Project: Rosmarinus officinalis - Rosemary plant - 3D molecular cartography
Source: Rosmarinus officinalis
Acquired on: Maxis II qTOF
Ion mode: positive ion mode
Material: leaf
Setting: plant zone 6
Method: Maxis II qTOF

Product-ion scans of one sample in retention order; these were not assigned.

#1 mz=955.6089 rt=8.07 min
#peak_mz;height
955.6115;28
490.2961;34
489.2977;100
354.1757;8
353.1678;20
307.1638;13

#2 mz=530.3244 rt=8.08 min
#peak_mz;height
490.2988;5
489.2976;100
371.1823;3
353.1699;28
307.1653;27

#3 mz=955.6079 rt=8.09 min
#peak_mz;height
955.6156;28
913.5339;7
531.3421;6
494.5583;4
493.3123;4
489.2908;100
395.2112;9
371.2450;11
371.1837;8
353.1714;64
308.1769;6
307.1708;45

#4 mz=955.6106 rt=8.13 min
#peak_mz;height
955.6099;15
855.5865;7
704.5026;13
687.9167;6
614.4680;11
556.1600;4
549.4527;7
549.1172;5
509.7983;13
489.3074;98
371.2106;10
354.1672;10
353.1676;100
307.1685;27

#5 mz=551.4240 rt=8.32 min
#peak_mz;height
551.4318;100
367.2409;28
285.2443;31
261.1623;44
223.1430;32
211.1567;29
201.1698;27
186.1369;33
175.1775;30
171.1281;29
161.1297;48
161.0957;27
149.1318;37
146.1270;29
135.1221;30
133.0998;52
119.1110;28
107.0845;46

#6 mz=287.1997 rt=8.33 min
#peak_mz;height
269.1992;39
245.1456;40
231.1303;54
219.0049;34
217.1173;48
205.1167;100
191.1059;34
189.0869;62
184.1784;10
149.1124;21
149.0541;56
123.1168;53
97.0662;39

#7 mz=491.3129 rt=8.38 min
#peak_mz;height
491.3108;100
356.9664;3
355.2000;26
355.1733;16
312.1955;6
309.1874;23
308.1796;6
283.3469;3
241.1187;7
137.1330;8

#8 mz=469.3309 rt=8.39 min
#peak_mz;height
333.2129;11
303.1365;12
296.2502;15
289.0101;5
287.1952;100
245.1547;17
136.1152;18

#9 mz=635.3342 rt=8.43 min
#peak_mz;height
635.3390;100
617.4719;6
609.3822;7
591.3405;10
351.1539;11
307.1869;25
307.1628;54
306.1557;8
177.0560;27
149.1319;11
145.0333;6

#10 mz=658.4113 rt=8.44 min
#peak_mz;height
650.8051;25
329.1686;38
285.1790;58
283.1660;100
199.0804;63
191.1032;15

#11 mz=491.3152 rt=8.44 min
#peak_mz;height
491.3125;100
372.0148;8
355.1967;15
309.1818;12

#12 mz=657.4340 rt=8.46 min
#peak_mz;height
657.4388;100
559.9117;17
352.1568;16
98.0658;13
